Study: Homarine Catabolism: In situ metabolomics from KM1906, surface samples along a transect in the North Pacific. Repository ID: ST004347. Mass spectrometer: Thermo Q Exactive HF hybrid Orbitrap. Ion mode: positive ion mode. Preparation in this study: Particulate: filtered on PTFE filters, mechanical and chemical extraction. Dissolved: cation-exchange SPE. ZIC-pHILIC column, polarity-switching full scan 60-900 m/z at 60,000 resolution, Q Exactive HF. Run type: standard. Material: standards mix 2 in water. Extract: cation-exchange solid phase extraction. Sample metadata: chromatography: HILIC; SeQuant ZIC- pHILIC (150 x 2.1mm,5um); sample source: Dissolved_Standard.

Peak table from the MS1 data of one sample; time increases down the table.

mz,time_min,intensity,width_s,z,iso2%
250.897,13.89,2.0e4,17,-,-
354.051,13.91,2.5e4,29,-,-
270.882,13.91,2.3e4,21,-,-
312.040,13.92,5.9e4,88,-,-
248.900,13.92,5.2e4,19,-,-
654.061,13.92,3.4e4,16,-,-
136.062,13.94,6.8e4,74,-,-
292.984,13.94,3.4e4,20,-,-
391.518,13.94,2.4e4,15,-,-
275.949,13.95,4.7e4,20,-,-
804.050,13.97,6.6e4,14,1,-
755.074,13.97,4.7e4,10,-,-
744.584,13.97,2.1e4,10,-,-
156.032,13.99,2.7e4,18,-,-
340.268,13.99,2.3e4,57,-,-
788.047,14.00,7.5e4,12,-,-
622.034,14.00,2.6e4,13,-,-
826.031,14.02,4.0e4,10,1,-
418.919,14.02,3.4e4,8,-,-
755.575,14.02,2.3e4,7,-,-
440.902,14.02,2.2e4,9,-,-
264.978,14.05,5.9e4,18,-,-
77.039,14.05,4.0e4,13,-,-
140.995,14.06,9.9e4,18,-,-
134.063,14.06,4.8e4,116,-,-
810.029,14.06,3.3e4,11,-,-
288.108,14.06,2.6e4,12,-,-
286.959,14.08,1.0e5,15,-,-
204.027,14.08,6.5e4,17,-,-
220.925,14.08,2.6e4,22,-,-
329.084,14.08,2.2e4,14,-,-
308.941,14.09,6.2e4,13,-,-
274.928,14.09,2.7e4,11,-,-
252.946,14.11,9.2e4,12,-,-
278.903,14.11,7.0e4,16,-,-
164.930,14.11,3.3e4,18,-,-
422.869,14.11,2.5e4,15,-,-
330.923,14.11,2.5e4,12,-,-
305.001,14.11,2.2e4,14,-,-
124.059,14.13,2.3e4,32,-,-
218.936,14.14,4.7e4,20,-,-
300.885,14.14,3.9e4,15,-,-
452.881,14.14,2.7e4,15,-,-
268.893,14.14,2.6e4,16,-,-
234.918,14.16,6.4e4,12,-,-
322.910,14.16,4.9e4,16,-,-
122.006,14.16,4.7e4,20,-,-
474.894,14.16,3.6e4,23,-,-
136.950,14.16,3.0e4,17,-,-
401.887,14.16,3.0e4,9,-,-
240.918,14.16,2.7e4,18,-,-
144.927,14.17,9.0e4,19,-,-
202.922,14.17,6.7e4,16,-,-
140.959,14.17,4.2e4,16,-,-
142.948,14.17,4.2e4,19,-,-
203.956,14.17,3.7e4,21,-,-
375.938,14.17,2.1e4,21,-,-
162.929,14.19,7.3e4,18,-,-
382.877,14.19,3.2e4,15,-,-
478.865,14.19,2.3e4,17,-,-
400.887,14.20,9.5e4,16,-,-
168.946,14.20,7.4e4,16,-,-
396.916,14.20,7.3e4,21,1,-
186.944,14.20,3.3e4,28,-,-
356.880,14.20,2.9e4,14,-,-
96.958,14.22,5.2e4,21,-,-
156.948,14.22,3.2e4,9,-,-
120.972,14.22,3.2e4,21,-,-
134.967,14.23,3.3e4,11,-,-
399.891,14.23,2.3e4,19,-,-
469.939,14.25,2.1e4,13,-,-
246.923,14.28,3.5e4,9,-,-
95.050,14.31,1.6e5,6,-,-
206.931,14.31,1.0e5,12,-,-
225.975,14.31,7.4e4,13,-,-
200.923,14.31,2.5e4,14,-,-
346.909,14.33,5.3e4,10,-,-
326.880,14.33,4.1e4,10,-,-
70.041,14.33,2.1e4,18,-,-
304.898,14.34,1.4e5,13,-,-
424.848,14.34,3.8e4,13,-,-
77.039,14.34,3.6e4,8,-,-
260.985,14.34,2.7e4,14,-,-
339.908,14.37,2.5e4,14,-,-
179.994,14.39,5.3e4,12,-,-
162.967,14.41,8.6e4,14,-,-
175.038,14.41,3.4e4,10,-,-
299.943,14.41,3.0e4,15,-,-
158.012,14.41,2.7e4,15,-,-
735.066,14.41,2.6e4,25,-,-
713.084,14.42,1.5e5,19,1,-
346.055,14.42,1.3e5,18,-,-
769.079,14.42,4.4e4,19,1,-
77.039,14.42,4.2e4,16,-,-
208.025,14.42,2.6e4,13,-,-
833.033,14.42,2.5e4,20,-,-
290.009,14.42,2.0e4,102,-,-
811.050,14.44,4.6e4,14,-,-
691.604,14.44,3.7e4,7,-,-
712.103,14.44,3.1e4,10,2,-
753.137,14.44,2.6e4,10,-,-
789.070,14.44,2.4e4,11,-,-
304.103,14.44,2.1e4,9,-,-
853.059,14.44,2.0e4,14,-,-
60.058,14.45,2.2e4,26,-,-
346.556,14.47,2.5e4,15,-,-
635.141,14.48,1.6e5,16,-,-
693.107,14.48,9.3e4,15,-,-
740.086,14.48,4.7e4,10,2,-
751.076,14.48,4.4e4,13,2,-
652.131,14.48,3.7e4,13,2,-
761.089,14.48,3.3e4,7,-,-
701.114,14.48,3.0e4,12,2,-
235.951,14.48,2.2e4,20,-,-
663.121,14.48,2.1e4,8,-,-
307.083,14.50,1.5e5,12,2,-
733.109,14.50,8.4e4,13,-,-
713.124,14.50,3.5e4,10,-,-
636.145,14.53,4.6e4,13,-,-
292.942,14.53,2.1e4,17,-,-
133.028,14.55,8.5e4,14,-,-
712.131,14.55,4.2e4,12,-,-
240.906,14.55,3.6e4,15,-,-
657.123,14.55,2.6e4,26,-,-
137.983,14.56,1.3e5,23,-,-
382.837,14.56,7.9e4,12,-,-
252.977,14.56,6.1e4,13,-,-
278.862,14.56,3.2e4,15,-,-
244.024,14.56,3.1e4,27,-,-
248.022,14.56,3.0e4,11,-,-
831.076,14.56,2.9e4,15,-,-
637.140,14.56,2.3e4,7,-,-
297.897,14.56,2.1e4,15,-,-
257.933,14.58,9.2e4,16,-,-
285.964,14.58,3.2e4,17,-,-
755.091,14.58,2.7e4,17,-,-
338.924,14.58,2.2e4,17,-,-
377.882,14.58,2.2e4,13,-,-
166.015,14.59,3.4e4,15,-,-
158.913,14.59,3.0e4,21,-,-
202.997,14.59,2.4e4,20,-,-
284.870,14.61,8.1e4,12,-,-
220.916,14.61,7.6e4,18,-,-
239.923,14.61,4.5e4,15,-,-
218.975,14.61,4.3e4,17,-,-
144.934,14.61,3.4e4,17,-,-
420.877,14.61,3.0e4,15,-,-
264.884,14.61,2.9e4,15,-,-
404.819,14.61,2.5e4,9,-,-
319.879,14.61,2.1e4,14,-,-
520.355,14.61,2.0e4,19,-,-
123.041,14.62,1.4e5,10,-,-
183.965,14.62,1.2e5,22,-,-
240.956,14.62,5.2e4,25,-,-
340.865,14.62,5.0e4,9,-,-
306.852,14.62,3.5e4,10,-,-
223.945,14.62,3.2e4,11,-,-
340.348,14.62,2.1e4,27,-,-
253.008,14.62,2.0e4,45,-,-
260.001,14.64,6.1e4,25,-,-
238.888,14.64,2.2e4,20,-,-
313.996,14.65,3.5e4,131,-,-
270.885,14.65,2.7e4,13,-,-
204.913,14.67,9.6e4,15,-,-
180.894,14.67,4.3e4,13,-,-
354.027,14.67,2.2e4,13,-,-
300.928,14.67,2.2e4,15,-,-
224.979,14.69,4.5e4,16,-,-
498.855,14.69,3.6e4,12,-,-
166.916,14.69,2.2e4,22,-,-
338.886,14.70,2.0e4,14,-,-
378.863,14.72,2.1e4,18,-,-
360.868,14.73,2.3e4,12,-,-
304.248,14.76,2.3e4,7,-,-
134.063,14.78,5.5e4,52,-,-
444.032,14.79,3.2e4,20,-,-
77.039,14.81,3.5e4,15,-,-
466.014,14.83,2.1e4,15,-,-
332.893,14.90,2.4e4,19,-,-
258.980,14.92,7.8e4,18,-,-
228.918,14.92,2.6e4,14,-,-
313.034,14.92,2.0e4,14,-,-
508.894,14.92,2.0e4,17,-,-
297.057,14.94,3.6e4,18,-,-
402.899,14.94,2.6e4,12,-,-
288.980,14.94,2.6e4,12,-,-
310.962,14.95,2.1e4,14,-,-
190.962,14.97,4.1e4,14,-,-
207.989,14.97,3.6e4,13,-,-
278.012,14.97,3.4e4,13,-,-
299.994,14.97,2.2e4,14,-,-
226.013,14.98,5.3e4,15,-,-
247.995,14.98,3.4e4,15,-,-
236.020,14.98,2.9e4,18,-,-
404.971,14.98,2.8e4,8,-,-
293.989,14.98,2.0e4,15,-,-
243.040,14.98,2.0e4,15,-,-
300.928,14.98,2.0e4,43,-,-
253.971,15.00,7.3e4,18,-,-
256.908,15.00,4.3e4,18,-,-
280.962,15.00,3.3e4,17,-,-
426.953,15.00,2.0e4,12,-,-
136.062,15.01,4.3e4,11,-,-
269.977,15.01,3.9e4,11,-,-
440.963,15.01,3.8e4,21,-,-
214.940,15.01,2.0e4,15,-,-
129.077,15.03,6.8e4,229,-,-
384.967,15.04,6.7e4,23,-,-
362.985,15.06,9.5e4,24,-,-
190.126,15.06,2.6e4,57,-,-
341.003,15.08,7.5e4,24,-,-
318.939,15.09,3.0e4,32,-,-
400.970,15.09,2.7e4,20,-,-
322.993,15.12,6.3e4,20,-,-
406.949,15.18,2.7e4,22,-,-
444.934,15.23,2.0e4,22,-,-
77.039,15.25,4.1e4,31,-,-
96.958,15.31,5.2e4,66,-,-
662.028,15.31,3.9e4,11,-,-
313.983,15.31,2.1e4,36,-,-
640.045,15.33,7.1e4,14,1,-
152.128,15.37,2.2e4,50,-,-
200.968,15.42,2.7e4,10,-,-
178.986,15.45,3.0e4,64,-,-
261.121,15.45,2.2e4,71,-,-
396.916,15.47,1.2e5,185,-,-
75.056,15.48,1.6e5,95,-,-
186.953,15.50,3.0e4,70,-,-
98.072,15.53,1.4e5,86,-,-
80.050,15.53,9.5e4,17,-,-
85.051,15.53,7.3e4,12,-,-
69.045,15.53,6.2e4,15,-,-
134.063,15.53,5.2e4,21,-,-
77.039,15.53,4.4e4,6,-,-
85.077,15.53,4.2e4,12,-,-
86.097,15.53,4.0e4,22,-,-
107.061,15.53,3.3e4,26,-,-
73.040,15.53,2.7e4,9,-,-
122.060,15.53,2.5e4,13,-,-
277.098,15.53,2.4e4,22,-,-
97.040,15.54,7.3e4,10,-,-
96.056,15.54,6.7e4,16,-,-
97.051,15.54,3.3e4,7,-,-
230.916,15.54,2.9e4,47,-,-
242.907,15.54,2.4e4,23,-,-
113.071,15.54,2.4e4,27,-,-
214.905,15.54,2.1e4,9,-,-
213.278,15.54,2.0e4,9,-,-
272.970,15.56,1.4e5,194,-,-
129.077,15.56,6.4e4,16,-,-
482.836,15.56,2.1e4,51,-,-
153.091,15.56,2.0e4,51,-,-
120.056,15.57,5.5e4,7,-,-
191.167,15.57,4.2e4,4,-,-
367.094,15.57,2.3e4,24,-,-
124.051,15.59,2.6e4,16,-,-
228.105,15.59,2.2e4,19,-,-
100.113,15.61,1.1e5,90,-,-
103.095,15.61,2.3e4,113,-,-
304.248,15.61,2.2e4,20,-,-
211.097,15.61,2.0e4,59,-,-
103.087,15.62,2.7e4,31,-,-
420.332,15.62,2.2e4,30,-,-
241.003,15.65,2.3e4,22,-,-
131.090,15.67,3.6e4,20,-,-
213.077,15.67,2.1e4,55,-,-
399.891,15.68,5.0e4,160,-,-
422.869,15.68,5.0e4,158,-,-
233.150,15.68,4.8e4,19,-,-
139.988,15.68,3.8e4,27,-,-
164.136,15.68,2.9e4,134,-,-
70.041,15.68,2.7e4,21,-,-
166.064,15.68,2.6e4,31,-,-
275.928,15.68,2.0e4,6,-,-
144.138,15.70,1.1e5,29,-,-
294.952,15.70,7.2e4,188,-,-
191.167,15.70,6.5e4,14,-,-
208.935,15.70,3.1e4,80,-,-
627.927,15.70,2.4e4,17,-,-
89.108,15.71,4.7e4,132,-,-
211.142,15.71,4.6e4,20,-,-
207.018,15.71,3.1e4,55,-,-
261.143,15.71,2.0e4,24,-,-
391.961,15.73,7.4e4,149,-,-
344.892,15.73,2.8e4,37,-,-
188.486,15.73,2.4e4,19,-,-
102.055,15.73,2.1e4,63,-,-
179.064,15.73,2.1e4,72,-,-
267.137,15.74,3.1e4,17,-,-
251.134,15.74,2.4e4,17,-,-
193.002,15.76,3.1e4,55,-,-
585.960,15.76,2.4e4,19,-,-
586.994,15.77,3.7e4,15,-,-
583.927,15.77,2.8e4,13,-,-
589.944,15.77,2.7e4,14,-,-
60.082,15.77,2.0e4,25,-,-
109.076,15.77,2.0e4,18,-,-
563.978,15.79,4.8e4,13,-,-
141.113,15.79,3.6e4,54,-,-
189.837,15.79,2.6e4,18,-,-
227.227,15.79,2.5e4,53,-,-
213.279,15.79,2.1e4,19,-,-
545.981,15.80,1.3e5,15,-,-
469.938,15.80,3.6e4,75,-,-
240.142,15.80,2.1e4,70,-,-
562.994,15.80,2.0e4,16,-,-
100.113,15.82,1.2e5,211,-,-
567.964,15.82,5.6e4,19,-,-
77.039,15.82,4.7e4,17,-,-
304.248,15.82,2.3e4,52,-,-
98.060,15.82,2.1e4,20,-,-
232.114,15.83,2.0e4,80,-,-
401.887,15.85,4.7e4,127,-,-
561.945,15.85,2.6e4,14,-,-
474.894,15.87,5.6e4,165,1,-
91.055,15.87,5.6e4,373,-,-
134.063,15.87,4.7e4,31,-,-
605.947,15.87,3.0e4,20,-,-
214.984,15.87,2.6e4,43,-,-
167.107,15.87,2.4e4,76,-,-
369.135,15.87,2.3e4,16,-,-
316.188,15.87,2.0e4,6,-,-
156.991,15.88,2.5e4,57,-,-
228.105,15.88,2.2e4,22,-,-
122.097,15.88,2.0e4,108,-,-
136.062,15.90,4.5e4,17,-,-
72.081,15.91,1.5e5,11,-,-
133.097,15.96,6.0e4,30,-,-
124.051,15.96,2.9e4,18,-,-
182.027,15.96,2.3e4,20,-,-
502.881,15.97,2.5e4,62,-,-
77.039,15.99,3.6e4,8,-,-
162.907,16.07,5.1e4,104,-,-
153.091,16.07,2.0e4,14,-,-
478.865,16.11,4.3e4,161,-,-
134.063,16.13,4.1e4,4,-,-
91.030,16.13,2.5e4,32,-,-
184.889,16.16,5.6e4,99,-,-
335.978,16.16,3.0e4,105,-,-
124.051,16.16,2.5e4,6,-,-
338.870,16.19,2.1e4,45,-,-
482.837,16.21,2.3e4,91,-,-
261.121,16.22,2.1e4,74,-,-
190.157,16.25,2.0e4,22,-,-
382.877,16.27,5.6e4,128,1,-
157.029,16.27,2.6e4,56,-,-
395.920,16.30,4.1e4,107,-,-
300.928,16.30,2.0e4,35,-,-
250.051,16.31,2.5e4,99,-,-
322.910,16.36,7.9e4,163,-,-
77.039,16.39,4.5e4,29,-,-
78.956,16.41,4.2e4,119,-,-
279.903,16.41,2.0e4,39,-,-
244.933,16.44,3.1e4,30,-,-
224.881,16.47,2.3e4,59,-,-
397.916,16.50,3.9e4,35,-,-
313.983,16.52,2.6e4,68,-,-
240.884,16.52,2.3e4,87,-,-
384.403,16.56,2.1e4,69,-,-
115.123,16.61,5.9e4,95,-,-
85.077,16.61,3.5e4,12,-,-
86.097,16.61,3.4e4,12,-,-
261.143,16.61,2.3e4,63,-,-
70.066,16.63,1.3e5,9,-,-
80.050,16.63,7.9e4,20,-,-
97.040,16.63,7.6e4,20,-,-
96.056,16.63,6.6e4,11,-,-
85.051,16.63,6.0e4,9,-,-
69.045,16.63,4.4e4,15,-,-
111.056,16.63,4.3e4,16,-,-
120.056,16.63,4.0e4,19,-,-
84.056,16.63,3.5e4,31,-,-
113.046,16.63,3.0e4,13,-,-
107.061,16.63,2.7e4,11,-,-
70.041,16.63,2.5e4,18,-,-
108.045,16.63,2.4e4,16,-,-
106.066,16.63,2.2e4,10,-,-
73.040,16.63,2.1e4,20,-,-
126.066,16.63,2.0e4,50,-,-
469.114,16.64,2.1e4,30,-,-
77.039,16.66,5.1e4,7,-,-
277.098,16.66,2.6e4,70,-,-
213.077,16.70,2.3e4,20,-,-
98.072,16.72,1.3e5,30,-,-
377.101,16.72,2.5e4,13,-,-
360.075,16.73,9.5e4,19,1,-
426.021,16.75,2.5e4,20,-,-
252.046,16.75,2.4e4,87,-,-
103.087,16.75,2.0e4,81,-,-
382.057,16.76,3.7e4,14,-,-
404.039,16.78,6.8e4,18,-,-
134.064,16.78,5.8e4,70,-,-
122.071,16.78,2.4e4,126,-,-
107.967,16.84,2.4e4,179,-,-
390.964,16.89,2.5e4,149,-,-
404.859,16.90,2.0e4,29,-,-
77.039,16.94,4.7e4,20,-,-
212.936,17.00,2.2e4,108,-,-
218.936,17.03,7.1e4,166,-,-
280.900,17.03,2.0e4,103,-,-
